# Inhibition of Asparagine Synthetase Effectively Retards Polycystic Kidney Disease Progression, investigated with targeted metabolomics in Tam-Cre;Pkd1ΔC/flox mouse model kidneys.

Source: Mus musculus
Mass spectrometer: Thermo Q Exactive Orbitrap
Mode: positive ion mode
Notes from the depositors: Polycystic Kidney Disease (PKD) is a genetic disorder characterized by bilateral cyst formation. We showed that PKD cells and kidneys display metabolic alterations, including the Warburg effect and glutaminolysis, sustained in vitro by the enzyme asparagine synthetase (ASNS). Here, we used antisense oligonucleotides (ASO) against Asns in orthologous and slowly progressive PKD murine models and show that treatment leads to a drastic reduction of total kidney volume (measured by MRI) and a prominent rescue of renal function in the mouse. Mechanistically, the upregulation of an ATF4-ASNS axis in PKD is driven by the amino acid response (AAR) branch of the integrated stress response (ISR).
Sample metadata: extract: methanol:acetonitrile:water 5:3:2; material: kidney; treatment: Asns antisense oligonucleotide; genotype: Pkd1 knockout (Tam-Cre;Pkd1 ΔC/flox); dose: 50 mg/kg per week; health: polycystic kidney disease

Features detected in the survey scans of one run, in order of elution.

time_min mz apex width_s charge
0.88 212.008 4.8e5 2 2
0.88 335.977 4.3e5 2 -
0.88 147.029 4.3e5 2 -
0.88 193.034 4.1e5 2 -
0.88 160.133 3.9e5 2 -
0.88 158.118 3.6e5 2 -
0.88 157.013 3.5e5 2 -
0.88 308.021 3.4e5 1 -
0.88 305.128 3.3e5 2 -
0.88 114.055 3.1e5 2 -
0.88 162.076 2.8e5 2 -
0.88 409.019 2.7e5 2 -
0.88 333.569 2.2e5 2 2
0.88 241.155 2.1e5 2 -
0.88 139.003 2.0e5 2 -
0.88 393.983 1.9e5 2 -
0.88 206.048 1.9e5 1 -
0.88 176.055 1.9e5 2 -
0.88 145.513 1.9e5 2 -
0.88 160.108 1.8e5 2 -
0.88 442.976 1.8e5 1 -
0.88 248.149 1.7e5 2 -
0.88 188.092 1.6e5 2 -
0.88 441.978 1.6e5 1 -
0.88 262.998 1.3e5 2 -
0.88 219.134 1.2e5 2 -
0.88 345.093 1.2e5 1 -
0.88 318.120 1.2e5 1 -
0.88 233.982 1.0e5 2 -
0.88 328.983 9.9e4 2 -
0.88 220.129 9.9e4 2 -
0.88 374.108 9.7e4 1 -
0.88 613.159 9.4e4 1 -
0.88 285.985 9.4e4 2 -
0.88 160.060 9.1e4 2 -
0.88 290.135 8.3e4 1 -
0.88 152.071 8.2e4 2 -
0.88 232.027 8.1e4 2 -
0.88 450.987 8.0e4 1 -
0.88 365.174 7.9e4 1 -
